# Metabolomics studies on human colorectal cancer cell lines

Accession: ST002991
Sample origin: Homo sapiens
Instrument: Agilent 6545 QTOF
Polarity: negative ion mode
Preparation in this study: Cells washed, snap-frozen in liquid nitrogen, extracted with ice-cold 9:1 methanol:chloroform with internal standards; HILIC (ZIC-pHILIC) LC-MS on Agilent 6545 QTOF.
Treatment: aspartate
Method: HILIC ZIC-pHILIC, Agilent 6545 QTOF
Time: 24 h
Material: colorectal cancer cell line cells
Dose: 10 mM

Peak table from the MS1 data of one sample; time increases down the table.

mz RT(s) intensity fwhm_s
137.987 943 9.3e3 113
406.020 943 9.1e3 17
134.893 943 4.0e3 12
288.994 943 3.1e3 14
78.930 944 1.2e4 26
159.045 944 1.2e4 18
171.832 944 2.7e3 37
150.889 944 2.6e3 27
436.086 944 8.3e3 29
71.050 944 4.3e3 14
252.883 944 3.1e3 25
425.994 944 3.0e3 23
1062.157 944 2.5e3 11
120.898 944 2.3e3 14
325.183 945 7.4e3 23
134.047 945 7.2e3 20
115.053 945 6.4e3 16
426.028 945 3.8e3 16
434.123 945 3.4e3 22
503.035 945 2.8e3 7
522.019 945 2.2e3 16
224.019 945 2.2e3 28
520.044 946 8.7e3 16
171.012 946 5.3e3 49
154.037 946 5.0e3 44
118.900 946 4.7e3 24
528.033 946 2.7e3 21
652.084 946 2.6e3 27
701.102 946 2.5e3 14
332.858 946 2.2e3 28
311.167 946 8.4e3 23
342.025 946 6.5e3 30
134.881 946 6.4e3 23
97.030 946 4.6e3 14
528.004 946 4.1e3 17
339.199 946 4.0e3 26
311.188 946 3.9e3 26
318.076 946 3.3e3 17
297.152 946 3.2e3 26
338.971 946 2.5e3 28
78.960 947 1.0e4 21
715.098 947 1.0e4 17
450.027 947 6.4e3 20
348.081 947 4.9e3 18
254.881 947 3.7e3 24
773.056 947 3.5e3 16
450.052 947 3.3e3 22
542.139 947 2.9e3 10
737.079 947 2.8e3 18
753.080 947 2.5e3 13
426.071 947 2.5e3 5
391.118 947 2.2e3 10
694.119 948 6.6e3 14
78.969 948 6.5e3 52
521.021 948 4.5e3 16
375.140 948 3.6e3 12
344.999 948 2.4e3 72
451.075 948 2.2e3 30
348.059 948 8.8e3 19
425.034 948 7.1e3 16
534.152 948 4.6e3 11
134.062 948 3.5e3 20
579.986 948 3.4e3 15
211.000 948 3.3e3 22
344.063 948 3.2e3 30
416.110 948 2.7e3 18
817.139 948 2.4e3 28
277.049 948 2.3e3 29
597.997 949 4.0e3 15
390.019 949 3.8e3 30
235.007 949 3.3e3 268
426.077 949 2.6e3 16
534.179 949 2.3e3 7
372.051 950 5.6e3 20
169.834 950 3.9e3 30
717.100 950 2.7e3 25
368.041 951 1.1e4 23
394.997 951 3.7e3 89
136.878 951 2.6e3 7
391.092 952 3.1e3 32
233.038 952 2.4e3 22
377.178 952 2.1e3 16
291.085 952 1.0e4 19
267.018 952 5.0e3 16
120.053 952 4.6e3 7
285.044 952 4.2e3 19
213.088 952 3.6e3 18
483.731 952 2.3e3 28
383.198 953 6.2e3 16
363.022 953 3.1e3 23
447.018 953 2.6e3 20
290.068 954 6.1e3 19
377.156 954 5.3e3 14
253.017 954 4.1e3 4
273.054 954 2.4e3 18
350.887 954 2.3e3 41
371.052 954 2.2e3 19
369.063 954 8.8e3 20
269.015 954 5.6e3 18
267.037 954 3.0e3 16
